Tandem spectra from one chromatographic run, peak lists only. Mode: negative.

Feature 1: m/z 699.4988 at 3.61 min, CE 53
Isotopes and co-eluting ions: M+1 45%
{78.9594, 100}
{83.9690, 4}
{91.9914, 32}
{152.9964, 7}
{283.2661, 10}

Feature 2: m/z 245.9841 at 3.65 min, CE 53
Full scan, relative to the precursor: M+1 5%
{61.9883, 100}
{76.0418, 3}
{82.0429, 3}
{163.8048, 4}

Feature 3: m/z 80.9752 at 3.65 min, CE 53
{70.1192, 78}
{74.7493, 73}
{74.8134, 71}
{75.6622, 100}

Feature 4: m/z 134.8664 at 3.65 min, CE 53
{61.8899, 4}
{66.8988, 4}
{89.0253, 19}
{92.0267, 5}
{99.9270, 9}
{134.8667, 100}

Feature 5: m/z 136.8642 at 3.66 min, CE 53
{51.6171, 13}
{61.5504, 12}
{65.9986, 13}
{77.2140, 13}
{84.7674, 14}
{136.8642, 100}

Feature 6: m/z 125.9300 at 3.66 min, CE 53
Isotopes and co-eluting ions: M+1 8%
{52.6926, 28}
{59.8570, 32}
{71.0337, 35}
{74.1600, 31}
{91.9927, 45}
{94.2815, 32}
{104.5780, 37}
{125.9301, 100}

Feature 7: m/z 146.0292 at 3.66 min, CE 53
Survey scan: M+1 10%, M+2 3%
{61.9885, 91}
{62.9989, 52}
{85.0303, 100}
{143.9263, 60}

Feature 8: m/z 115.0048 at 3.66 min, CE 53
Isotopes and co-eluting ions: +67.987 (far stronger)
{50.4245, 68}
{51.1679, 87}
{53.0196, 83}
{53.7445, 84}
{54.0138, 81}
{54.6387, 75}
{63.8885, 82}
{83.5199, 100}

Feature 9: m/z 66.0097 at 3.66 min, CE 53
{51.1928, 1}
{58.1204, 1}
{66.0098, 100}

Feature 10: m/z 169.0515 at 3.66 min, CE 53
{65.7885, 63}
{74.7494, 68}
{83.0138, 100}
{169.0508, 84}

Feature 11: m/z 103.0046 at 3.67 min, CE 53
{51.9240, 13}
{59.0137, 68}
{61.9883, 100}
{91.9900, 18}

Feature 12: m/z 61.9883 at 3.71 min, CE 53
{61.9883, 100}

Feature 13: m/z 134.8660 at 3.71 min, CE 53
{65.0144, 6}
{89.0251, 21}
{91.9919, 7}
{92.0260, 11}
{134.8669, 100}

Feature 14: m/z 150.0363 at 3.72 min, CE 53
{51.9052, 23}
{91.9914, 51}
{106.0062, 100}
{118.1528, 32}

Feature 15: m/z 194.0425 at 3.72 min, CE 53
{61.9884, 100}
{67.0806, 11}
{79.9578, 46}
{91.9911, 23}

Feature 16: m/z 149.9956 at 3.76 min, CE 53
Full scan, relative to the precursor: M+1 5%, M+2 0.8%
{58.9238, 14}
{91.9902, 27}
{106.0061, 53}
{114.0358, 16}
{149.9957, 100}

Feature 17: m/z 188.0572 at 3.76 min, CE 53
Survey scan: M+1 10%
{79.0449, 23}
{91.9897, 100}
{102.0572, 74}
{128.0366, 31}

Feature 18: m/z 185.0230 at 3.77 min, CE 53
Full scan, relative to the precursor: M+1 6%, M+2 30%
{68.9960, 100}
{80.8705, 19}
{91.9912, 97}
{152.9156, 22}
{166.8924, 22}

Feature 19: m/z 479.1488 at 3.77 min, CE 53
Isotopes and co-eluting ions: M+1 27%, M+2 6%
{61.0409, 6}
{79.9577, 100}
{80.9656, 20}
{91.9937, 17}
{135.0467, 10}
{187.9794, 12}
{201.9953, 10}
{251.1414, 8}
{403.8936, 8}
{438.8510, 7}
{479.1474, 50}

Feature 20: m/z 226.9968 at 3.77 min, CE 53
{62.0296, 18}
{63.8226, 18}
{76.5782, 21}
{78.6762, 19}
{91.9914, 100}
{112.0083, 21}
{113.4507, 24}
{153.6703, 21}
{207.3539, 26}

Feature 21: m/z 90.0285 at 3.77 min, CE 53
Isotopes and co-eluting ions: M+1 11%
{50.0453, 18}
{51.1918, 20}
{54.2931, 18}
{69.7410, 20}
{80.7182, 24}
{90.0286, 100}

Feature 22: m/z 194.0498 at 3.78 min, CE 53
{61.9884, 48}
{79.9577, 100}
{81.9344, 12}
{91.9900, 21}
{133.8893, 12}
{194.0493, 24}

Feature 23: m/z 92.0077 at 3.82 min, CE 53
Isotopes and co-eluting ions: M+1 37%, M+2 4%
{57.1319, 80}
{60.6085, 84}
{78.2949, 90}
{83.1234, 100}
{85.9856, 83}

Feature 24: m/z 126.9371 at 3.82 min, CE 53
{82.9465, 100}
{90.9070, 6}
{91.9933, 20}

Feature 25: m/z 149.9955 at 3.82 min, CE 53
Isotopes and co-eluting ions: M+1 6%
{64.0007, 87}
{91.9136, 82}
{103.5082, 87}
{109.6945, 96}
{130.0627, 90}
{139.7190, 100}

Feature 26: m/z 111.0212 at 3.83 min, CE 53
{50.5774, 64}
{55.5287, 75}
{91.9883, 86}
{91.9934, 100}
{96.9141, 88}

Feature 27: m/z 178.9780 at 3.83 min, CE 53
{61.7401, 29}
{63.2917, 35}
{69.7094, 33}
{84.9912, 100}
{96.9054, 35}
{105.4441, 37}
{117.5168, 37}
{156.9085, 37}

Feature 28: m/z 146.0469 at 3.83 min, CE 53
{56.2589, 53}
{58.7569, 49}
{62.7482, 48}
{64.7486, 45}
{91.9919, 100}
{115.3663, 62}

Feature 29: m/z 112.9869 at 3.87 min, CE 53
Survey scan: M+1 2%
{68.9959, 100}
{112.9872, 4}

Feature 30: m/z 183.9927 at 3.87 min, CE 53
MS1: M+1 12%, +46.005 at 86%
{68.9958, 100}
{69.9992, 44}
{91.9917, 7}
{112.9869, 8}
{113.9905, 23}
{147.9220, 4}

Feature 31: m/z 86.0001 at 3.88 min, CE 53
{50.4460, 5}
{53.2761, 4}
{61.7934, 4}
{61.8619, 5}
{66.1725, 4}
{82.3710, 5}
{86.0001, 100}

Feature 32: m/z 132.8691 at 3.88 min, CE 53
{68.9959, 100}
{108.9438, 7}
{112.9871, 9}
{132.8693, 99}

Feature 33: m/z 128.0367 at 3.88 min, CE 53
{59.7691, 34}
{60.3870, 36}
{67.2886, 44}
{67.3622, 37}
{110.6975, 38}
{111.0207, 35}
{116.2519, 41}
{116.5717, 39}
{117.6594, 38}
{117.6813, 34}
{121.5579, 40}
{122.5090, 35}
{128.0370, 100}

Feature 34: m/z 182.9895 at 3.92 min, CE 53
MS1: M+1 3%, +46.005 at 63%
{68.9959, 100}
{112.9871, 27}

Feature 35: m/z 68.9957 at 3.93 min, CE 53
{69.0096, 100}

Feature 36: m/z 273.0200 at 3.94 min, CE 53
{51.0238, 23}
{68.9961, 100}
{89.0252, 31}
{91.9895, 46}
{91.9944, 32}
{135.0406, 30}
{142.1345, 28}

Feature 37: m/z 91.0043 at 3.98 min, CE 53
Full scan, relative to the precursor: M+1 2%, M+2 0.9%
{75.6526, 100}

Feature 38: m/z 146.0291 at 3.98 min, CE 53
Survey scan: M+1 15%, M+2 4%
{62.2498, 76}
{64.1099, 76}
{65.4069, 80}
{70.0579, 88}
{71.5490, 78}
{74.2292, 80}
{102.7298, 100}

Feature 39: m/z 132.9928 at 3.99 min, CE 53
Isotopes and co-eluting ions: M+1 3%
{63.9484, 7}
{68.9958, 100}
{90.1240, 8}
{112.9875, 10}

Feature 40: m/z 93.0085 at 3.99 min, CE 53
{64.0068, 30}
{65.0146, 80}
{65.9987, 31}
{66.0100, 28}
{93.0103, 100}

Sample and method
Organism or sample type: Mus musculus
MS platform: Thermo Q Exactive Orbitrap
Study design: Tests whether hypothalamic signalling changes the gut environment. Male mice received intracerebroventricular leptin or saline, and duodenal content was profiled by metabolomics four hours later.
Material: duodenum intestinal content
Treatment: intracerebroventricular leptin
Dose: 3 µg per mouse
Time: 4 h after injection
Sample: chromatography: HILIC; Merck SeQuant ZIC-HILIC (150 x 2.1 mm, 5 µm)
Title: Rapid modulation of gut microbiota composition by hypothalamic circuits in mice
